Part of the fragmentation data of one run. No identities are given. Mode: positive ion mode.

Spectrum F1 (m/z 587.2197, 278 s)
86.062 (124)
111.050 (190)
147.046 (999)
156.079 (129)
211.073 (293)
212.055 (123)
213.094 (230)
231.099 (121)
259.096 (131)
260.080 (190)
278.093 (173)
292.123 (130)
293.105 (412)
323.149 (131)
326.117 (128)
372.160 (133)
401.133 (141)
443.206 (155)
470.204 (161)
508.208 (123)
511.250 (128)
528.252 (126)
572.267 (129)
584.261 (124)
584.296 (126)
585.264 (390)
585.323 (213)
587.222 (160)

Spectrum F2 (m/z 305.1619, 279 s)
108.047 (319)
111.045 (999)
117.074 (280)
135.089 (304)
136.077 (551)
149.113 (252)
171.063 (282)
175.124 (255)
176.096 (280)
178.087 (280)
179.086 (250)
186.094 (287)
187.090 (418)
199.098 (287)
211.096 (302)
213.106 (245)
214.107 (242)
216.124 (260)
226.099 (324)
228.111 (255)
228.119 (292)
231.119 (321)
239.120 (314)
245.130 (344)
246.119 (398)
247.113 (257)
262.111 (247)
303.152 (566)

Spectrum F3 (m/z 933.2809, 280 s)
147.049 (58)
303.053 (72)
308.148 (47)
317.070 (999)
318.073 (291)
319.071 (107)
479.121 (193)
480.123 (55)
771.226 (172)
772.226 (73)
933.293 (104)

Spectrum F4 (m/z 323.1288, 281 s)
84.050 (237)
114.057 (896)
131.073 (197)
138.065 (199)
142.051 (999)
152.075 (208)
161.116 (211)
166.089 (255)
174.101 (202)
175.125 (314)
190.087 (260)
213.102 (352)
213.118 (240)
215.127 (237)
219.121 (358)
221.129 (237)
226.116 (202)
241.102 (204)
243.154 (246)
247.118 (208)
249.116 (213)
257.154 (211)
261.176 (361)
263.164 (237)
288.088 (199)
303.184 (226)
305.185 (251)
321.190 (322)

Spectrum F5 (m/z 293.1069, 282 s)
91.056 (78)
119.051 (402)
147.046 (999)
148.049 (106)

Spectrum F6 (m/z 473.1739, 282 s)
97.036 (42)
111.048 (42)
147.046 (999)
148.049 (80)
230.094 (43)
288.113 (49)
289.126 (49)
293.105 (285)
294.106 (75)
457.246 (43)
458.242 (41)
471.227 (64)

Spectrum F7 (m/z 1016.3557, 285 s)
147.046 (169)
274.111 (61)
293.107 (268)
382.134 (128)
383.133 (42)
400.145 (999)
401.148 (226)
402.151 (50)
562.199 (299)
563.203 (121)
854.301 (77)
1016.353 (220)

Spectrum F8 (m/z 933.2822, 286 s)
317.071 (999)
318.072 (205)
319.076 (54)
479.124 (154)
480.125 (46)
771.226 (161)
772.239 (45)
933.280 (101)

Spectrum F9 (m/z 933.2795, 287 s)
317.070 (999)
318.072 (170)
319.071 (43)
479.124 (161)
771.228 (131)
772.227 (65)
933.283 (82)

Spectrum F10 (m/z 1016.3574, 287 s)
147.045 (454)
177.060 (83)
227.080 (60)
233.083 (69)
245.096 (62)
274.109 (69)
293.104 (399)
294.109 (142)
303.047 (70)
317.071 (168)
357.106 (61)
382.131 (180)
400.144 (999)
401.151 (317)
402.155 (124)
531.753 (61)
544.192 (94)
552.250 (63)
562.205 (330)
563.209 (106)
578.268 (61)
658.285 (71)
724.265 (63)
726.272 (71)
854.277 (115)
855.289 (82)
1014.332 (65)
1016.348 (396)

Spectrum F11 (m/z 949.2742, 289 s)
147.045 (63)
209.048 (98)
293.105 (62)
317.068 (999)
318.071 (204)
331.084 (45)
335.082 (92)
479.122 (160)
787.216 (145)
788.221 (54)
949.262 (129)

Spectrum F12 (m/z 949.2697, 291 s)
125.067 (42)
147.043 (161)
163.041 (57)
201.062 (52)
209.048 (94)
275.111 (52)
293.107 (45)
303.052 (118)
304.050 (51)
317.069 (999)
318.069 (175)
319.083 (93)
331.081 (185)
332.082 (60)
335.083 (80)
363.140 (44)
479.122 (230)
480.126 (83)
481.124 (46)
566.247 (44)
572.217 (54)
785.247 (45)
787.214 (182)
788.207 (90)
861.382 (46)
932.393 (54)
946.364 (47)
949.273 (95)

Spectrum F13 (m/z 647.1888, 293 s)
83.051 (60)
111.047 (76)
147.044 (999)
148.047 (171)
164.076 (62)
165.055 (82)
168.102 (60)
169.049 (74)
173.060 (98)
177.057 (145)
192.103 (67)
193.096 (72)
194.116 (89)
210.072 (78)
213.092 (132)
214.094 (65)
256.145 (77)
260.151 (65)
293.102 (813)
294.107 (85)
317.068 (120)
354.153 (92)
355.159 (67)
453.145 (62)
505.228 (122)
528.200 (60)
563.235 (66)
645.278 (123)

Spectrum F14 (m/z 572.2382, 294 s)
114.106 (229)
119.050 (229)
147.044 (999)
148.050 (176)
163.038 (170)
192.108 (168)
205.075 (210)
215.099 (164)
233.125 (162)
239.086 (216)
293.103 (187)
299.146 (168)
305.123 (170)
317.067 (258)
323.181 (164)
383.121 (174)
383.200 (170)
395.156 (216)
410.150 (204)
469.211 (180)
480.206 (258)
510.248 (189)
538.195 (164)
556.236 (183)
563.235 (168)
570.215 (334)
570.247 (252)
570.298 (241)

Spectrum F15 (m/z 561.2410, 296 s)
121.067 (140)
144.054 (142)
146.093 (259)
147.043 (480)
202.083 (175)
213.099 (189)
222.113 (187)
244.097 (192)
246.119 (140)
249.115 (150)
254.117 (142)
267.141 (187)
269.150 (242)
297.140 (155)
300.108 (135)
316.120 (155)
317.063 (164)
335.177 (139)
343.090 (140)
415.207 (269)
420.188 (154)
422.216 (159)
456.199 (160)
470.273 (180)
543.223 (172)
544.267 (147)
559.245 (164)
561.243 (999)

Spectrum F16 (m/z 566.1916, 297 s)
97.027 (89)
111.045 (124)
119.049 (66)
130.048 (160)
147.044 (999)
148.046 (175)
151.089 (75)
170.089 (64)
174.057 (59)
177.105 (69)
206.110 (69)
213.093 (62)
226.076 (81)
232.111 (58)
233.126 (70)
238.072 (115)
256.080 (90)
273.145 (103)
274.148 (56)
293.103 (178)
310.127 (60)
315.125 (62)
317.057 (109)
389.176 (67)
436.215 (68)
479.227 (61)
563.268 (78)
564.232 (105)

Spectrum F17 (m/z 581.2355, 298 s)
83.059 (59)
91.053 (69)
147.044 (999)
148.049 (128)
175.088 (59)
207.124 (57)
213.092 (67)
215.065 (110)
223.124 (56)
246.096 (56)
248.102 (57)
253.121 (83)
289.141 (274)
290.142 (82)
293.103 (216)
308.171 (57)
314.130 (68)
318.160 (62)
321.116 (60)
360.191 (78)
424.222 (60)
445.192 (70)
456.172 (61)
498.181 (56)
535.275 (61)
562.270 (60)
579.249 (68)
579.283 (65)

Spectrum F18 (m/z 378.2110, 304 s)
114.099 (140)
132.082 (227)
148.111 (217)
149.069 (190)
160.076 (167)
171.141 (143)
176.107 (661)
177.113 (169)
181.099 (154)
184.130 (178)
192.153 (151)
193.134 (328)
196.103 (159)
206.084 (229)
213.098 (186)
218.128 (174)
221.126 (606)
245.162 (260)
263.096 (183)
272.176 (154)
273.162 (196)
277.117 (151)
290.180 (200)
291.174 (195)
315.178 (138)
318.185 (198)
319.164 (999)
378.212 (790)

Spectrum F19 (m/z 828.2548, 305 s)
83.058 (100)
111.043 (135)
114.060 (97)
147.044 (999)
148.048 (188)
163.044 (95)
169.051 (135)
179.115 (114)
188.075 (85)
190.130 (85)
195.028 (319)
207.065 (90)
213.094 (125)
230.086 (104)
231.102 (130)
257.080 (116)
275.093 (97)
277.113 (92)
293.101 (923)
294.108 (110)
295.153 (86)
317.065 (165)
318.064 (89)
467.193 (92)
643.289 (112)
659.274 (91)
748.306 (86)
826.339 (134)

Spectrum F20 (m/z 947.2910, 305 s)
147.043 (153)
167.033 (62)
293.103 (85)
317.067 (102)
318.074 (45)
331.081 (999)
332.082 (246)
493.134 (250)
494.146 (59)
785.226 (238)
786.239 (60)
947.277 (133)

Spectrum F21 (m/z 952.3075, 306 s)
111.044 (85)
147.043 (881)
148.046 (133)
165.053 (45)
169.048 (113)
173.060 (58)
193.049 (175)
194.055 (48)
209.048 (40)
213.092 (75)
215.069 (51)
231.102 (78)
257.081 (67)
275.089 (52)
293.102 (999)
294.107 (140)
301.066 (61)
317.064 (72)
319.080 (208)
320.084 (49)
331.079 (208)
332.086 (100)
333.087 (43)
335.074 (96)
361.097 (60)
455.159 (53)
481.137 (41)
494.134 (47)

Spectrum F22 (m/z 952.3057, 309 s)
147.043 (831)
148.048 (141)
163.037 (91)
165.056 (125)
167.037 (156)
209.044 (658)
210.046 (211)
213.085 (118)
257.080 (85)
275.091 (162)
293.102 (699)
294.104 (107)
301.075 (98)
317.068 (420)
319.076 (85)
331.081 (999)
332.083 (493)
333.083 (151)
335.075 (448)
336.085 (149)
455.149 (100)
479.118 (121)
479.128 (94)
493.129 (90)
494.143 (210)
949.287 (97)
950.263 (99)
950.375 (104)

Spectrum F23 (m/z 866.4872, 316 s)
119.046 (110)
147.043 (311)
178.042 (87)
197.071 (82)
199.117 (83)
208.093 (90)
210.085 (91)
222.078 (81)
282.099 (83)
293.098 (170)
317.064 (196)
386.133 (93)
416.144 (83)
421.196 (80)
481.185 (81)
545.251 (106)
546.231 (81)
589.131 (86)
602.724 (85)
622.758 (87)
718.828 (91)
747.349 (86)
851.270 (99)
851.374 (90)
863.348 (82)
864.308 (122)
864.352 (89)
866.491 (999)

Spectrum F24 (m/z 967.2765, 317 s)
95.048 (118)
111.042 (186)
119.051 (99)
145.028 (109)
147.043 (757)
148.047 (127)
167.035 (241)
177.054 (999)
185.043 (209)
193.050 (200)
207.067 (135)
243.102 (190)
275.090 (183)
287.082 (185)
293.101 (889)
294.105 (194)
317.063 (413)
318.073 (282)
319.085 (196)
320.069 (114)
323.111 (973)
324.118 (168)
333.095 (200)
361.095 (120)
411.107 (103)
429.114 (113)
445.127 (114)
964.450 (157)

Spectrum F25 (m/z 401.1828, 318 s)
112.086 (337)
114.098 (260)
137.065 (307)
160.074 (720)
161.068 (230)
172.077 (230)
197.074 (388)
198.089 (228)
208.130 (232)
212.103 (392)
214.121 (999)
215.126 (315)
226.085 (215)
226.106 (228)
229.090 (224)
231.146 (213)
239.115 (445)
246.109 (219)
256.143 (611)
257.126 (664)
258.114 (324)
273.167 (332)
283.108 (379)
300.131 (207)
317.163 (313)
318.161 (245)
356.155 (217)
401.184 (667)

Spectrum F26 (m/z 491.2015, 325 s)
97.024 (47)
111.046 (68)
119.048 (92)
127.038 (51)
129.052 (54)
135.089 (67)
147.044 (999)
148.047 (163)
163.085 (96)
169.049 (82)
178.072 (48)
181.098 (63)
187.076 (53)
189.052 (97)
199.107 (371)
200.116 (100)
213.086 (67)
233.082 (52)
272.109 (52)
293.103 (199)
301.120 (47)
312.122 (51)
343.166 (46)
357.190 (60)
383.192 (46)
386.172 (52)
423.205 (52)
449.185 (47)

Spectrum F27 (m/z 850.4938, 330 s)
112.056 (7)
128.072 (6)
138.057 (9)
147.043 (19)
267.118 (6)
276.082 (7)
293.102 (8)
295.097 (6)
297.161 (6)
312.132 (6)
317.065 (17)
317.094 (7)
329.131 (7)
365.166 (6)
407.247 (6)
492.308 (7)
537.172 (6)
545.194 (6)
596.263 (8)
685.156 (7)
721.250 (6)
767.024 (6)
831.923 (6)
832.029 (7)
836.314 (6)
848.366 (8)
848.829 (6)
850.494 (999)

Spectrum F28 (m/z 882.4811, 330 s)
95.050 (21)
147.043 (46)
192.070 (19)
224.102 (28)
229.096 (25)
287.094 (20)
293.099 (32)
310.266 (25)
311.237 (25)
317.069 (55)
322.678 (23)
326.159 (20)
329.197 (34)
356.183 (21)
670.269 (26)
737.391 (23)
740.243 (23)
766.991 (19)
771.191 (23)
777.350 (21)
782.698 (22)
861.301 (25)
864.329 (21)
866.473 (27)
877.040 (21)
879.450 (21)
880.456 (34)
882.487 (999)

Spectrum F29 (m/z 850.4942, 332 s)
126.079 (46)
147.041 (54)
148.078 (43)
177.054 (64)
188.087 (39)
200.089 (48)
203.112 (42)
217.130 (55)
285.120 (57)
317.071 (66)
320.126 (68)
329.113 (40)
357.189 (42)
385.172 (45)
405.135 (45)
470.997 (42)
507.189 (40)
514.199 (39)
535.218 (51)
546.180 (45)
611.309 (45)
669.276 (40)
671.809 (40)
678.246 (41)
684.260 (41)
729.245 (50)
848.391 (78)
850.496 (999)

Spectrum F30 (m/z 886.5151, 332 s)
86.099 (82)
95.050 (102)
110.071 (202)
130.069 (119)
146.062 (108)
147.045 (201)
159.091 (190)
163.054 (111)
177.065 (123)
223.171 (103)
293.097 (112)
331.209 (86)
349.152 (91)
365.130 (124)
420.208 (90)
422.155 (83)
578.753 (86)
655.240 (91)
846.674 (87)
847.984 (102)
876.298 (90)
877.735 (119)
882.479 (96)
882.531 (99)
883.487 (228)
884.379 (121)
884.492 (490)
886.511 (999)

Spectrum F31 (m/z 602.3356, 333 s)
85.029 (142)
136.076 (193)
145.052 (196)
147.045 (149)
147.078 (161)
165.163 (310)
183.175 (999)
184.177 (191)
189.164 (505)
207.172 (184)
225.183 (147)
228.100 (147)
243.194 (429)
244.113 (147)
305.139 (151)
324.120 (186)
346.168 (156)
373.153 (156)
376.218 (144)
408.203 (156)
413.179 (186)
442.197 (161)
462.209 (156)
533.237 (170)
538.202 (184)
565.749 (142)
583.259 (161)
584.603 (161)

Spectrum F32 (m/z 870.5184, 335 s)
147.045 (41)
807.473 (40)
866.475 (73)
867.343 (43)
867.497 (67)
868.505 (999)
870.508 (279)

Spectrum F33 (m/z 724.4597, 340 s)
83.048 (11)
97.033 (10)
121.060 (12)
147.041 (26)
148.041 (15)
151.083 (11)
167.102 (15)
182.117 (10)
193.138 (10)
201.102 (11)
221.108 (12)
223.105 (14)
225.053 (10)
227.032 (10)
307.191 (10)
310.151 (14)
317.070 (10)
389.210 (11)
397.124 (12)
414.153 (11)
470.285 (11)
622.023 (28)
641.273 (11)
708.283 (10)
721.301 (11)
721.418 (10)
722.438 (13)
724.465 (999)

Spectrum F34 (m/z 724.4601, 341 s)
91.060 (33)
96.051 (34)
109.027 (33)
114.099 (54)
177.058 (47)
184.076 (41)
191.124 (34)
204.129 (36)
242.107 (40)
263.131 (38)
312.124 (36)
337.142 (46)
352.113 (32)
352.687 (36)
368.165 (39)
369.201 (32)
411.181 (33)
412.145 (32)
418.137 (32)
462.201 (33)
622.025 (55)
631.212 (33)
657.956 (34)
721.296 (39)
722.294 (49)
722.332 (36)
722.448 (76)
724.463 (999)

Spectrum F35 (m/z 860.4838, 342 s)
99.051 (40)
110.059 (44)
120.079 (65)
147.045 (33)
148.049 (36)
170.068 (34)
170.102 (52)
193.061 (37)
249.093 (35)
291.161 (32)
317.062 (52)
360.651 (35)
365.100 (54)
435.154 (61)
462.183 (35)
509.151 (48)
527.145 (46)
551.212 (39)
559.278 (33)
562.669 (39)
602.951 (34)
624.094 (41)
714.787 (33)
716.202 (35)
739.293 (34)
804.792 (36)
857.379 (40)
860.480 (999)

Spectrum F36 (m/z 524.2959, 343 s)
85.030 (87)
127.039 (53)
129.055 (78)
137.075 (54)
144.071 (45)
145.049 (98)
163.058 (74)
193.058 (40)
198.117 (41)
231.106 (43)
331.658 (40)
397.143 (41)
398.341 (999)
399.344 (296)
400.342 (69)
521.205 (43)

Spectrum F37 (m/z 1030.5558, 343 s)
111.043 (51)
122.057 (46)
169.053 (45)
171.073 (52)
181.085 (67)
222.127 (45)
260.069 (70)
282.144 (49)
293.102 (79)
294.132 (62)
317.065 (58)
356.179 (49)
415.121 (46)
455.127 (46)
503.260 (47)
526.727 (50)
563.263 (46)
590.260 (51)
701.227 (47)
805.338 (45)
815.379 (61)
914.000 (47)
965.384 (46)
987.197 (56)
1002.222 (55)
1003.349 (46)
1023.917 (48)
1030.557 (999)

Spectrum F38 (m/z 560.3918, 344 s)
95.051 (150)
145.047 (164)
145.064 (157)
147.042 (177)
162.130 (167)
163.147 (145)
165.077 (152)
175.038 (194)
181.158 (155)
182.077 (157)
207.066 (142)
213.044 (172)
227.120 (147)
229.126 (142)
280.140 (167)
318.157 (137)
321.757 (152)
339.141 (135)
356.160 (150)
399.335 (159)
426.176 (137)
440.143 (152)
474.186 (140)
475.229 (169)
479.139 (152)
558.289 (142)
558.383 (279)
560.396 (999)

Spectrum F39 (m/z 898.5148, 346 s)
101.068 (61)
110.072 (60)
136.055 (51)
147.042 (81)
166.073 (56)
172.086 (53)
186.118 (50)
192.092 (65)
263.073 (56)
365.171 (50)
372.099 (51)
391.138 (52)
405.167 (51)
411.132 (51)
437.219 (63)
496.690 (51)
504.153 (50)
542.742 (53)
658.285 (51)
719.633 (53)
725.309 (57)
741.197 (57)
806.315 (64)
840.525 (51)
863.467 (63)
884.386 (62)
894.380 (51)
898.518 (999)

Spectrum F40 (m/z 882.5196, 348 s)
95.061 (33)
102.052 (28)
114.093 (43)
147.043 (50)
159.093 (33)
211.150 (37)
230.098 (29)
317.069 (80)
320.120 (30)
330.182 (29)
370.138 (28)
390.145 (34)
420.193 (32)
425.166 (27)
472.664 (29)
500.170 (26)
597.792 (31)
630.245 (32)
667.641 (33)
684.261 (26)
723.227 (26)
727.318 (35)
786.396 (32)
789.790 (28)
790.751 (30)
849.403 (26)
866.361 (29)
882.521 (999)

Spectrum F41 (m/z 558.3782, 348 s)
81.066 (12)
107.074 (11)
108.045 (10)
111.048 (13)
148.048 (17)
164.121 (13)
176.983 (10)
182.039 (10)
194.095 (11)
243.092 (10)
252.156 (14)
279.140 (11)
299.180 (10)
348.153 (13)
376.164 (10)
390.168 (14)
396.325 (25)
396.375 (13)
398.336 (11)
417.214 (12)
420.217 (11)
440.335 (13)
476.697 (12)
516.677 (12)
518.283 (11)
549.000 (10)
556.311 (12)
558.379 (999)

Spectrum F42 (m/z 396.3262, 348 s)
96.080 (10)
97.078 (10)
98.095 (10)
99.099 (12)
103.061 (10)
109.098 (12)
125.077 (11)
127.034 (10)
152.162 (12)
154.127 (11)
156.078 (15)
161.072 (10)
164.140 (27)
166.157 (25)
175.087 (9)
194.085 (11)
198.133 (9)
213.171 (11)
221.159 (10)
225.106 (10)
236.947 (13)
259.128 (9)
289.117 (10)
302.225 (10)
308.133 (15)
349.137 (9)
380.135 (9)
396.325 (999)

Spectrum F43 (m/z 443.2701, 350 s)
398.342 (999)
399.345 (334)
400.348 (57)

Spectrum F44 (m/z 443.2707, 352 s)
85.029 (56)
129.055 (51)
398.342 (999)
399.345 (288)
400.350 (89)

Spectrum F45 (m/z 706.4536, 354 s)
173.072 (6)
174.098 (6)
182.090 (6)
200.142 (6)
240.153 (5)
257.125 (6)
276.116 (5)
409.152 (5)
416.180 (5)
426.180 (5)
430.231 (6)
483.206 (5)
489.230 (6)
529.214 (6)
622.014 (5)
622.047 (13)
695.512 (6)
704.439 (68)
704.613 (6)
706.452 (999)

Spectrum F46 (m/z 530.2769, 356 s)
96.051 (62)
97.033 (107)
110.034 (73)
110.065 (60)
111.042 (67)
127.041 (112)
129.016 (194)
129.059 (83)
138.999 (69)
145.048 (133)
147.041 (129)
150.132 (104)
157.013 (100)
157.867 (59)
175.024 (82)
189.052 (59)
192.058 (61)
202.088 (70)
222.074 (91)
222.121 (68)
224.117 (60)
230.173 (66)
273.067 (83)
319.071 (65)
359.056 (64)
398.342 (999)
399.345 (435)
400.349 (92)

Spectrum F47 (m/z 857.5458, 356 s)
853.513 (848)
854.517 (999)
855.524 (579)

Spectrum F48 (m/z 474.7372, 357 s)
97.031 (50)
98.985 (205)
127.038 (167)
128.040 (43)
131.000 (48)
134.983 (51)
145.045 (99)
152.995 (57)
164.994 (71)
176.992 (54)
238.122 (41)
243.025 (77)
331.101 (43)
398.341 (999)
399.345 (313)
400.349 (62)
472.223 (56)

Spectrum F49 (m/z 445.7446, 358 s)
129.054 (76)
136.118 (81)
147.062 (79)
148.115 (91)
157.103 (122)
174.074 (88)
175.078 (96)
176.100 (129)
198.074 (81)
205.138 (89)
214.096 (86)
221.075 (88)
229.083 (122)
230.072 (81)
245.065 (112)
252.150 (83)
253.193 (89)
278.184 (79)
300.142 (81)
306.088 (78)
338.662 (99)
362.190 (84)
388.249 (83)
398.340 (999)
398.986 (98)
399.344 (160)
400.357 (190)
427.275 (86)

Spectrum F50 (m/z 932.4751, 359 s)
105.073 (43)
129.100 (65)
145.053 (44)
147.045 (45)
153.082 (42)
216.111 (44)
294.129 (45)
309.192 (51)
317.066 (397)
318.072 (98)
322.100 (45)
390.246 (42)
479.116 (50)
487.134 (45)
584.051 (42)
613.140 (44)
706.453 (95)
707.460 (90)
731.411 (51)
771.211 (73)
786.427 (55)
822.821 (42)
853.536 (53)
857.605 (49)
897.974 (51)
914.380 (43)
915.473 (42)
932.478 (999)

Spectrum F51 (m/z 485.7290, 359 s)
97.028 (78)
98.029 (81)
98.094 (85)
98.982 (145)
109.028 (81)
111.046 (201)
129.062 (94)
137.001 (84)
145.047 (104)
151.083 (98)
154.080 (78)
164.994 (204)
167.009 (108)
190.121 (81)
191.015 (142)
209.023 (163)
243.027 (204)
245.038 (88)
249.110 (82)
265.006 (133)
268.054 (78)
312.196 (78)
347.223 (80)
357.186 (82)
398.339 (999)
399.346 (719)
400.349 (126)
414.210 (82)

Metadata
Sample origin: Solanum tuberosum
Mass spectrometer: maXis Impact
Study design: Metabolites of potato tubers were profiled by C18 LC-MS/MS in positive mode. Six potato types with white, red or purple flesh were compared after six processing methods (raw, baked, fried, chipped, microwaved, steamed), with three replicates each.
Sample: flesh color: Purple; treatment: Chips; strain: All Blue; material: potato tuber; method: C18 reversed-phase, positive polarity, maXis Impact
Project: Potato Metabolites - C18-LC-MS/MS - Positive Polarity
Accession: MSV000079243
